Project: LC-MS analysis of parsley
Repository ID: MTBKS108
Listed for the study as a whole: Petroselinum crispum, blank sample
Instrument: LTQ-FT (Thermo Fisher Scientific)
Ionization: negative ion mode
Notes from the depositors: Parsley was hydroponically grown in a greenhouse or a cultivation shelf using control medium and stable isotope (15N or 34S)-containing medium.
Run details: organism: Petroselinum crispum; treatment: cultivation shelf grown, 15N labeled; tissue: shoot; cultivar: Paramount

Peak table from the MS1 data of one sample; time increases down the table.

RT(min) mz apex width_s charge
9.70 500.920 3.2e5 42 -
9.77 386.939 3.3e5 48 1
9.81 502.917 1.7e5 42 1
9.84 501.920 1.5e5 44 -
9.87 272.959 4.5e5 44 1
9.97 516.897 3.4e5 42 1
10.00 402.917 2.5e5 46 1
10.03 532.875 1.2e5 23 1
10.75 548.766 2.8e5 14 -
10.75 632.727 2.6e5 14 1
10.75 716.688 2.4e5 11 1
10.75 464.805 2.0e5 14 1
10.75 800.651 2.0e5 11 1
10.75 380.844 2.0e5 16 1
10.75 884.611 1.6e5 11 1
10.75 296.882 1.5e5 18 -
10.96 554.723 1.4e5 17 -
10.96 638.683 1.2e5 17 1
11.07 716.688 2.8e5 16 -
11.11 548.766 3.1e5 16 1
11.11 800.650 2.3e5 16 1
11.11 968.573 1.3e5 16 1
11.14 632.727 3.5e5 16 1
11.14 464.805 2.4e5 18 1
11.14 884.611 2.3e5 16 1
11.18 718.686 1.7e5 16 1
11.18 567.041 1.2e5 8 -
11.27 600.738 1.8e5 16 -
11.27 516.776 1.7e5 16 -
11.30 652.708 1.7e5 11 -
11.30 484.786 1.3e5 11 -
11.30 432.815 1.2e5 14 -
11.34 568.748 1.5e5 11 -
11.38 684.698 1.4e5 16 -
11.38 722.654 1.3e5 16 -
11.59 632.727 6.7e5 15 1
11.59 548.766 6.3e5 15 1
11.59 716.688 5.7e5 13 1
11.59 464.805 4.5e5 17 1
11.59 884.611 4.2e5 13 1
11.59 380.843 4.1e5 15 1
11.59 800.650 4.0e5 13 1
11.59 296.882 2.9e5 19 1
11.59 968.573 2.3e5 13 1
11.59 1052.535 1.6e5 13 1
12.01 399.189 2.1e5 12 1
12.04 387.127 1.2e5 12 1
12.07 327.106 1.0e6 10 1
12.07 277.033 1.2e5 11 -
12.10 225.061 1.9e5 16 1
12.13 225.061 1.6e5 13 1
12.16 329.122 7.4e5 14 -
12.16 489.159 2.0e5 18 1
12.19 279.049 2.0e5 19 1
12.25 181.071 2.2e5 17 1
12.28 227.077 4.3e5 12 1
12.30 181.072 1.6e5 15 1
12.33 491.174 2.7e5 22 1
12.36 389.130 7.2e5 13 1
12.36 441.101 1.8e5 13 1
12.36 343.124 1.7e5 10 1
12.38 347.119 5.5e5 15 1
12.38 387.114 1.5e5 29 1
12.41 549.167 1.3e6 8 1
12.41 601.138 3.7e5 13 1
12.41 651.211 3.5e5 10 1
12.41 503.162 1.5e5 10 -
12.41 345.104 1.3e5 15 1
12.44 509.172 2.8e5 18 1
12.44 539.138 1.9e5 10 1
12.46 245.064 2.3e5 10 -
12.46 711.220 2.3e5 12 1
12.49 669.209 8.9e5 12 1
12.49 1071.325 4.6e5 10 1
12.49 911.288 1.2e5 12 1
12.52 567.154 5.4e6 11 1
12.52 407.117 5.3e5 17 1
12.52 669.103 5.0e5 13 1
12.52 771.157 1.5e5 11 1
12.52 1173.274 1.3e5 11 1
12.62 479.162 1.2e5 12 1
12.65 377.107 2.3e5 15 1
12.73 1253.412 1.3e5 12 1
12.76 375.091 2.5e5 8 1
12.79 507.050 2.9e5 8 1
12.82 507.157 5.5e5 11 1
12.82 909.271 2.7e5 8 1
12.82 849.167 2.5e5 6 -
12.82 781.202 1.8e5 8 -
12.85 747.216 4.9e6 10 1
12.85 1089.336 3.3e5 10 1
12.85 891.284 2.5e5 8 1
12.89 477.146 6.9e5 17 1
12.95 405.101 1.2e7 19 1
13.05 407.107 1.7e5 10 -
13.08 729.229 1.2e7 22 1
13.08 387.114 5.3e6 22 1
13.08 683.225 1.3e6 22 1
13.08 341.109 1.2e6 22 1
13.11 1025.343 3.0e5 22 1
